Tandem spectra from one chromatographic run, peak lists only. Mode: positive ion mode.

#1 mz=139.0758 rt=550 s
79.022 225
80.949 108
81.016 83
91.947 118
95.049 125
96.077 149
121.074 135
121.087 125
121.950 114
139.079 999

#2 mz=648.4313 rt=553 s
113.131 955
125.097 661
129.069 705
165.095 808
198.099 735
208.918 970
219.042 691
239.149 676
611.485 764
631.405 999

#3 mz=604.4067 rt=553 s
121.067 222
133.086 297
137.021 279
177.111 190
205.110 164
277.218 288
559.389 513
601.497 150
601.526 236
604.402 999

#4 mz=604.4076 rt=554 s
89.057 135
133.086 163
165.095 183
177.115 195
209.122 362
407.301 115
447.252 183
559.396 138
602.535 135
604.405 999

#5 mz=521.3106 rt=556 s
190.907 202
223.066 202
225.042 222
243.122 87
265.031 86
271.114 113
299.067 119
415.038 139
476.397 118
521.308 999

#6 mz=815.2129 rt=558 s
167.055 197
170.052 221
225.046 316
239.094 615
240.093 214
299.064 554
301.055 187
355.067 999
356.075 822
729.969 190

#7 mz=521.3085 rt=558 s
153.092 120
190.899 107
207.029 107
223.067 253
225.043 298
227.024 120
299.062 178
415.036 103
461.322 105
521.309 999

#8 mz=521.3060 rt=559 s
171.012 90
190.907 83
192.915 65
223.066 85
227.023 55
299.060 332
300.063 99
409.239 68
476.418 84
521.308 999

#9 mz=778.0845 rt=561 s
223.932 95
243.942 168
244.927 136
245.937 143
248.917 108
541.962 99
561.970 152
693.992 999
694.994 232
736.038 286

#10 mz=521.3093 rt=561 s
167.057 107
190.903 212
215.022 104
223.059 79
225.045 152
227.025 65
265.016 90
299.066 181
301.062 75
521.311 999

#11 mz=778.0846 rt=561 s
205.923 37
212.912 44
245.938 48
317.940 56
541.961 48
561.968 61
693.995 999
694.994 243
736.035 256
737.046 51

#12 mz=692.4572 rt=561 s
81.072 127
95.085 304
109.100 164
178.095 144
190.905 304
227.083 137
271.122 154
285.819 150
523.468 154
692.462 999

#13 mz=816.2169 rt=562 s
221.092 240
225.042 258
239.096 456
285.016 283
299.066 719
355.071 999
356.069 343
357.067 247
415.034 238
729.968 440

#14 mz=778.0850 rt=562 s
225.935 44
243.942 50
371.108 57
449.961 61
450.962 40
541.968 52
561.978 54
693.994 999
695.000 185
736.042 177

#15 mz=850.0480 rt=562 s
223.067 291
225.045 328
267.000 326
285.006 330
299.062 532
355.070 409
371.098 525
429.088 266
445.121 354
808.004 999

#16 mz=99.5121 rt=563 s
79.019 252
83.995 162
88.003 913
88.999 338
97.008 999
97.097 105
98.007 457

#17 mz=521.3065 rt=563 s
190.903 157
193.030 94
208.916 88
223.072 147
223.121 96
225.043 394
251.142 96
251.196 104
299.060 273
521.312 999

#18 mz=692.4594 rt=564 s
205.108 144
233.188 211
235.141 194
321.242 156
395.789 127
523.477 127
578.519 115
648.450 132
661.645 125
692.461 999

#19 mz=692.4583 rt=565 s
89.058 206
168.209 178
175.102 145
177.111 348
179.112 181
190.906 225
321.242 147
377.730 153
523.488 198
692.459 999

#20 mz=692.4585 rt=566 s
83.087 116
99.044 103
181.086 116
190.902 173
249.139 107
277.212 116
608.012 114
647.431 127
690.709 105
692.456 999

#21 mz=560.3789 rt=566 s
137.055 250
177.110 322
209.117 246
263.058 253
267.124 159
277.212 286
326.132 174
403.237 195
516.366 235
560.386 999

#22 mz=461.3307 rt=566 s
193.019 535
207.031 332
209.012 604
211.027 353
223.062 450
225.043 877
226.042 251
227.022 999
228.025 283
461.330 856

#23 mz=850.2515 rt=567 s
223.065 337
225.044 492
267.000 519
285.011 431
299.062 671
355.071 987
359.032 370
371.102 994
445.122 471
808.002 999

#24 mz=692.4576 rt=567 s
91.064 114
121.064 153
156.107 124
165.079 122
191.067 157
205.107 165
234.194 236
281.170 110
320.218 114
692.453 999

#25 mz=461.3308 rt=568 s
167.058 263
193.015 245
209.014 294
211.027 566
223.067 274
225.046 992
227.022 597
228.023 444
299.063 456
461.334 999

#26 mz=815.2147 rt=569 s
149.046 250
167.057 307
225.045 306
239.096 486
281.050 205
285.010 288
299.062 819
300.062 209
355.071 999
356.073 461

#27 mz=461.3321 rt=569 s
193.018 457
207.033 222
209.012 539
211.028 256
223.064 256
225.045 999
227.026 755
228.023 247
299.065 274
461.330 570

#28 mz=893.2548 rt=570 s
223.065 341
225.043 549
281.055 307
285.010 354
299.064 675
355.073 999
359.030 630
371.106 819
429.087 573
445.120 437

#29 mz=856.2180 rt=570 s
225.044 620
285.011 801
299.064 677
301.061 762
355.072 694
356.069 541
357.069 999
371.102 703
372.104 719
373.102 818

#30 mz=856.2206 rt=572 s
225.045 822
225.062 509
285.016 497
299.064 804
301.062 763
355.071 696
357.065 777
371.102 802
372.106 999
373.101 658

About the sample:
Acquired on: maXis
Sample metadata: run type: blank
Title: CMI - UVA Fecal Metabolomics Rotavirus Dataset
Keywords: CMI, GNPS, Fecal, Metabolomics
Accession: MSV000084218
